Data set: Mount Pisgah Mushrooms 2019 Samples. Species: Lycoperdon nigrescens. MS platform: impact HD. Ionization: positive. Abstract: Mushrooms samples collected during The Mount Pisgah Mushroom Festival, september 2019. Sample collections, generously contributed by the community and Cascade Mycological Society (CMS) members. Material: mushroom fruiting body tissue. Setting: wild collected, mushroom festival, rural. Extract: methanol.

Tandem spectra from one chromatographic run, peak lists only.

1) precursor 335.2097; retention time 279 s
# above 20% of base peak
335.2094
# below 20%
107.0612,109.0770,119.0627,121.0783,135.0591,137.0377,147.0949,149.0749,217.1185,229.0594,315.1947,319.2182,333.1928

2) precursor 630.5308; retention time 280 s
# above 20% of base peak
282.2664,318.2901,319.2932,335.2084
# below 20%
300.2780,301.2828,315.1854,317.1985,331.1785,336.2127,337.2620,363.2053,473.1943,627.3926

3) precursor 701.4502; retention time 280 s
# above 20% of base peak
136.0535,153.0815,199.0905,457.3376,458.3410,475.3490,476.3524,701.4499
# below 20%
154.0659,304.2527,363.2055,459.3444,477.3557,655.4416

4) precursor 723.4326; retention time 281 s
# above 20% of base peak
723.4327
# below 20%
458.3412,525.3290,703.4572

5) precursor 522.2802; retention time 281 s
# above 20% of base peak
337.2638,338.2675
# below 20%
81.0419,95.0591,109.0770,121.0781,123.0933,133.0783,149.1110,173.0005,199.0900,263.2251,350.2619,370.1926

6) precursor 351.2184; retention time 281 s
# above 20% of base peak
125.0840,136.0532,153.0816,199.0908
# below 20%
82.0373,108.0562,128.0474,151.0918,154.0665,154.0831,181.1010,200.0935,309.1705,349.2241

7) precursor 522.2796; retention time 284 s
# above 20% of base peak
337.2640,338.2674
# below 20%
81.0422,88.0122,95.0592,98.9584,106.0246,109.0762,154.9895,173.0015,245.2115,263.2234,339.2703,350.2600

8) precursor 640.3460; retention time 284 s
# above 20% of base peak
188.0736,333.1929,337.2642,338.2679,556.3004
# below 20%
122.0369,140.0491,206.0858,220.0203,294.0619,294.2674,308.1879,538.2892,557.3043

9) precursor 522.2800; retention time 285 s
# above 20% of base peak
337.2638,338.2671
# below 20%
81.0422,88.0125,95.0591,98.9585,106.0252,109.0766,154.9902,173.0011,184.0550,245.2120,263.2231,350.2600

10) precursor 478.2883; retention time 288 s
# above 20% of base peak
337.2642,338.2673
# below 20%
81.0424,95.0592,98.9579,109.0764,123.0935,154.9899,173.0023,216.0468,263.2232,306.2682,307.2708,339.2702

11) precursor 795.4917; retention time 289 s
# above 20% of base peak
319.2166,337.2642,338.2674,478.2889,795.4936
# below 20%
216.0480,263.2223,306.2673,320.2184,460.2780,461.2809,477.3640,479.2926,741.4135

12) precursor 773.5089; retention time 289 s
# above 20% of base peak
153.0806,337.2651,338.2667,478.2910,529.3968,547.4070,741.4125,773.5078
# below 20%
199.0916,293.1987,460.2774,479.2903,530.4036,771.4897

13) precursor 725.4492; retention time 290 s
# above 20% of base peak
725.4487
# below 20%
153.0813,527.3455,705.4733

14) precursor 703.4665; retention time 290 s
# above 20% of base peak
153.0814,199.0907,459.3538,460.3571,477.3643,478.3681,703.4662
# below 20%
136.0533,154.0659,324.2800,461.3596,479.3714,657.4602,658.4634

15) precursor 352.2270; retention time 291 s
# above 20% of base peak
136.0536,153.0814,199.0903
# below 20%
82.0372,125.0836,128.0477,135.0934,137.0570,139.0903,154.0663,154.0837,167.0868,182.0628,200.0933

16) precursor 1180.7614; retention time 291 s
# above 20% of base peak
520.3370,521.3413,542.3212
# below 20%
104.0817,184.0549,477.3648,478.3708,483.2427,502.3232,522.3445,543.3217,544.3280,703.4660,704.4715

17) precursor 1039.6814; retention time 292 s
# above 20% of base peak
184.0549,520.3380,521.3416
# below 20%
104.0819,313.2648,337.2621,391.2431,483.2490,502.3224,522.3469,542.3181,543.3217,544.3384,1039.6799

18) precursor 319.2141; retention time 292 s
# above 20% of base peak
187.0938,188.0975,189.1006,211.0948,271.1565,275.1170,299.1891,300.1935,317.1650,317.1974
# below 20%
123.0938,161.0398,199.0947,203.0903

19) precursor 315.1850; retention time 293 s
# above 20% of base peak
187.0934
# below 20%
131.0627,145.0436,147.0590,157.0443,171.0612,173.0766,188.0970,199.0944,209.1156,213.1112,227.1273,269.1765,315.1843

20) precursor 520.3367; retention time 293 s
# above 20% of base peak
104.0819,184.0549
# below 20%
86.0698,124.9761,185.0585,258.0966,337.2636,502.3253,520.3372

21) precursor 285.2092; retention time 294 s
# above 20% of base peak
117.0456,131.0629,143.0636,145.0799,155.0647,159.0962,169.0812,171.0967,173.1130,183.0983,185.1144,197.1150
# below 20%
141.0478,199.1309

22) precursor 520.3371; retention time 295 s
# above 20% of base peak
184.0547
# below 20%
81.0435,86.0326,86.0697,104.0816,123.0938,124.9766,135.0945,185.0584,199.0917,337.2645,502.3240,517.3157,520.3369

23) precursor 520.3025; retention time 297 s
# above 20% of base peak
86.0329,184.0553
# below 20%
87.0353,104.0819,121.0777,124.9760,135.0950,167.0864,169.0796,185.0593,269.1769,315.1819,337.2651,339.2783

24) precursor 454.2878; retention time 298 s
# above 20% of base peak
313.2631,337.2644,338.2675
# below 20%
81.0421,95.0593,98.9589,109.0766,121.0769,123.0931,133.0787,154.9892,263.2231,282.2658,314.2679

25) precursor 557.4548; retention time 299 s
# above 20% of base peak
557.4562
# below 20%
95.0598,107.0609,109.0757,135.0956,151.0908,173.1116,175.1296,199.0914,215.1648,301.2071,345.1538,555.2898,555.3340

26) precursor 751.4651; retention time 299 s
# above 20% of base peak
751.4650
# below 20%
337.2637,457.2277,731.4905

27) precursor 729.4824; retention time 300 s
# above 20% of base peak
136.0533,153.0815,199.0906,485.3704,486.3737,503.3809,504.3844,729.4818
# below 20%
154.0658,467.3605,487.3759,505.3880,683.4749,684.4796

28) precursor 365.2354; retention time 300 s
# above 20% of base peak
125.0840,136.0535,153.0813,199.0904
# below 20%
82.0376,108.0554,126.0878,128.0474,137.0562,154.0659,154.0842,182.0632,200.0934

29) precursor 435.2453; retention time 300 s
# above 20% of base peak
98.9584,154.9895,337.2640,338.2673
# below 20%
81.0424,95.0592,109.0759,119.0615,121.0774,133.0787,161.1119,173.0012,245.2117,263.2233

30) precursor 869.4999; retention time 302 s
# above 20% of base peak
154.9897,263.2238,337.2645,338.2678
# below 20%
98.9583,109.0762,149.1116,151.1274,173.0017,245.2122,246.2156,264.2276,417.2339,418.2372
